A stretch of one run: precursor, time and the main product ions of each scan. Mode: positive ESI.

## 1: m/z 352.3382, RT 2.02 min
| m/z | rel. int. |
|---|---|
| 297.178 | 100 |
| 152.102 | 90 |
| 336.201 | 55 |
| 349.179 | 52 |
| 165.061 | 43 |
| 194.088 | 39 |
| 162.086 | 37 |
| 241.151 | 36 |
| 149.066 | 33 |
| 173.124 | 32 |

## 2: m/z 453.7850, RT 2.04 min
| m/z | rel. int. |
|---|---|
| 298.126 | 100 |
| 452.202 | 60 |
| 245.183 | 60 |
| 450.195 | 34 |
| 229.151 | 33 |
| 194.076 | 32 |
| 295.162 | 27 |
| 136.070 | 26 |
| 272.173 | 24 |
| 280.116 | 23 |

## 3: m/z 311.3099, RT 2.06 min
| m/z | rel. int. |
|---|---|
| 175.118 | 100 |
| 133.070 | 72 |
| 292.163 | 62 |
| 194.113 | 58 |
| 173.124 | 48 |
| 246.157 | 36 |
| 154.154 | 29 |
| 169.128 | 22 |
| 266.147 | 20 |
| 193.128 | 19 |

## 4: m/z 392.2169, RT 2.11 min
| m/z | rel. int. |
|---|---|
| 136.070 | 100 |
| 249.156 | 50 |
| 309.179 | 16 |
| 355.184 | 14 |
| 200.087 | 12 |
| 182.076 | 12 |
| 116.065 | 12 |
| 246.130 | 11 |
| 137.074 | 11 |
| 214.139 | 9 |

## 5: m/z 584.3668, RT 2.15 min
| m/z | rel. int. |
|---|---|
| 328.221 | 100 |
| 211.140 | 82 |
| 183.144 | 60 |
| 329.224 | 18 |
| 231.167 | 16 |
| 212.143 | 10 |
| 184.148 | 6 |
| 215.135 | 6 |
| 219.130 | 4 |
| 326.206 | 3 |

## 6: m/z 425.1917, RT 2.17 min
| m/z | rel. int. |
|---|---|
| 389.170 | 100 |
| 305.148 | 83 |
| 232.114 | 78 |
| 263.136 | 61 |
| 208.093 | 37 |
| 166.081 | 36 |
| 214.103 | 35 |
| 292.116 | 34 |
| 213.120 | 26 |
| 390.173 | 22 |

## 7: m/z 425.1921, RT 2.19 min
| m/z | rel. int. |
|---|---|
| 389.170 | 100 |
| 305.148 | 86 |
| 232.114 | 82 |
| 263.136 | 64 |
| 213.119 | 51 |
| 208.092 | 41 |
| 166.081 | 39 |
| 292.116 | 37 |
| 214.103 | 37 |
| 390.173 | 23 |

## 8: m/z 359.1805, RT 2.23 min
| m/z | rel. int. |
|---|---|
| 158.091 | 100 |
| 183.108 | 27 |
| 168.076 | 26 |
| 185.051 | 25 |
| 185.103 | 18 |
| 229.114 | 16 |
| 215.135 | 14 |
| 196.071 | 11 |
| 159.093 | 11 |
| 170.091 | 11 |

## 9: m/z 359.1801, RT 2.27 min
| m/z | rel. int. |
|---|---|
| 215.135 | 100 |
| 158.091 | 90 |
| 197.124 | 59 |
| 183.108 | 56 |
| 229.115 | 37 |
| 182.113 | 30 |
| 183.145 | 23 |
| 168.076 | 20 |
| 185.051 | 19 |
| 185.103 | 16 |

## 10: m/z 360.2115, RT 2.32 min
| m/z | rel. int. |
|---|---|
| 215.135 | 100 |
| 197.124 | 72 |
| 194.113 | 43 |
| 170.113 | 25 |
| 216.084 | 19 |
| 129.060 | 17 |
| 201.119 | 16 |
| 216.138 | 11 |
| 213.119 | 11 |
| 158.091 | 11 |

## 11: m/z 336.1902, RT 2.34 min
| m/z | rel. int. |
|---|---|
| 216.085 | 100 |
| 297.143 | 71 |
| 289.152 | 71 |
| 246.097 | 67 |
| 271.142 | 67 |
| 142.081 | 67 |
| 146.091 | 51 |
| 251.136 | 50 |
| 166.046 | 48 |
| 192.097 | 45 |

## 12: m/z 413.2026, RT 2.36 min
| m/z | rel. int. |
|---|---|
| 323.170 | 100 |
| 413.203 | 90 |
| 395.192 | 43 |
| 254.110 | 34 |
| 164.077 | 21 |
| 236.099 | 20 |
| 324.173 | 17 |
| 277.163 | 13 |
| 385.207 | 11 |
| 349.186 | 11 |

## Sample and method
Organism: Aspergillus terreus
Mass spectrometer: impact II
Method: impact II
Medium: YPD
Strain: NIH2624
Dataset: Aspergillus terreus NIH2624 in different media
Tags: Aspergillus terreus NIH2624, Aspergillus
Repository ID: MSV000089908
